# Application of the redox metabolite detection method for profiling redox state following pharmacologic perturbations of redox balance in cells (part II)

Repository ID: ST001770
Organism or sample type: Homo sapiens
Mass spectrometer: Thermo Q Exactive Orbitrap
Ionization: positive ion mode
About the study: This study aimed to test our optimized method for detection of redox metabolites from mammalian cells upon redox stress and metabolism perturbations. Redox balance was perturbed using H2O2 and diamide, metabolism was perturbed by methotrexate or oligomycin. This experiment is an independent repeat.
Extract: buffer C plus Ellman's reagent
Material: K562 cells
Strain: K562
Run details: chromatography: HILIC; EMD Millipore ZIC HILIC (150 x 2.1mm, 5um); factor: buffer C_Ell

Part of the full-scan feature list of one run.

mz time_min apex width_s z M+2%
345.050 12.84 8.1e4 22 - -
398.933 12.84 8.1e4 26 - -
154.086 12.84 6.6e4 150 - -
322.034 12.84 5.6e4 15 - -
476.934 12.84 5.5e4 17 - -
193.094 12.84 5.5e4 15 - -
455.052 12.84 5.2e4 15 - -
236.072 12.84 5.0e4 17 - -
160.076 12.88 5.1e5 39 - -
129.138 12.88 3.5e5 24 - -
988.644 12.88 2.4e5 30 - -
988.762 12.88 1.7e5 24 - -
363.923 12.88 1.5e5 30 - -
262.906 12.88 1.4e5 28 - -
183.110 12.88 1.1e5 15 - -
112.112 12.88 8.7e4 26 - -
203.052 12.88 7.3e4 24 - -
383.217 12.88 6.1e4 43 - -
357.906 12.88 6.0e4 24 - -
455.883 12.88 5.6e4 17 - -
356.158 12.88 4.9e4 15 - -
234.077 12.91 9.3e5 30 1 -
130.086 12.91 4.1e5 15 - -
988.821 12.91 2.5e5 9 - -
175.144 12.91 1.8e5 17 - -
243.157 12.91 1.7e5 22 - -
529.986 12.91 6.1e4 33 - -
306.075 12.91 5.5e4 11 - -
145.049 12.91 5.1e4 46 - -
578.882 12.91 5.1e4 22 - -
265.179 12.91 5.1e4 70 - -
933.776 12.95 3.0e5 28 - -
933.832 12.95 2.2e5 22 - -
933.887 12.95 2.1e5 22 - -
988.585 12.95 2.0e5 24 - -
988.467 12.95 1.9e5 28 - -
250.050 12.95 9.9e4 33 - -
392.129 12.95 9.7e4 11 - -
261.120 12.95 9.4e4 35 - -
710.649 12.95 7.3e4 9 - -
232.042 12.95 5.7e4 17 - -
538.163 12.95 4.9e4 52 - -
988.703 12.99 2.7e5 22 - -
933.609 12.99 2.0e5 24 - -
934.110 12.99 7.4e4 26 - -
120.056 12.99 5.8e4 94 - -
988.526 13.02 2.8e5 22 - -
988.408 13.02 2.1e5 11 - -
476.079 13.02 7.5e4 11 - -
422.035 13.06 4.3e5 15 1 -
625.004 13.06 3.0e5 17 - -
250.037 13.06 6.3e4 9 - -
603.023 13.09 7.5e5 15 1 -
545.980 13.09 4.1e5 26 - -
563.977 13.09 3.2e5 24 1 -
561.944 13.09 3.0e5 26 1 -
581.041 13.09 2.8e5 15 1 -
933.664 13.09 2.0e5 26 - -
583.926 13.09 1.3e5 24 - -
586.994 13.09 9.8e4 22 - -
285.200 13.09 6.9e4 37 - -
646.986 13.09 6.5e4 11 - -
139.018 13.09 6.4e4 48 - -
220.133 13.09 6.0e4 46 - -
172.169 13.09 5.8e4 52 - -
177.113 13.09 5.0e4 41 - -
585.959 13.09 4.8e4 15 - -
545.965 13.13 2.2e5 22 1 -
567.964 13.13 1.7e5 26 - -
643.943 13.13 1.3e5 24 - -
444.031 13.13 1.1e5 26 - -
621.819 13.13 8.3e4 15 - -
212.087 13.13 6.6e4 43 - -
562.993 13.13 4.8e4 20 - -
933.998 13.17 2.8e5 13 - -
152.056 13.17 1.3e5 31 - -
203.150 13.17 7.1e4 17 - -
455.080 13.20 4.3e5 15 1 -
884.840 13.20 1.2e5 13 - -
137.064 13.20 6.9e4 24 - -
448.363 13.20 5.4e4 48 - -
308.090 13.20 5.3e4 14 - -
193.133 13.20 5.0e4 11 - -
477.063 13.24 1.0e5 13 - -
665.926 13.24 7.9e4 26 - -
151.112 13.24 7.0e4 155 - -
358.233 13.24 5.4e4 24 - -
131.162 13.24 5.4e4 22 - -
169.122 13.24 5.2e4 131 - -
988.880 13.28 2.0e5 15 - -
933.943 13.28 1.5e5 9 - -
487.213 13.28 1.2e5 15 - -
218.984 13.28 8.4e4 26 - -
659.901 13.31 3.2e5 28 - -
659.670 13.31 2.4e5 44 - -
325.160 13.31 1.5e5 20 - -
612.693 13.31 1.1e5 20 - -
169.133 13.31 6.5e4 153 - -
203.006 13.31 5.1e4 24 - -
164.930 13.35 1.7e5 26 - -
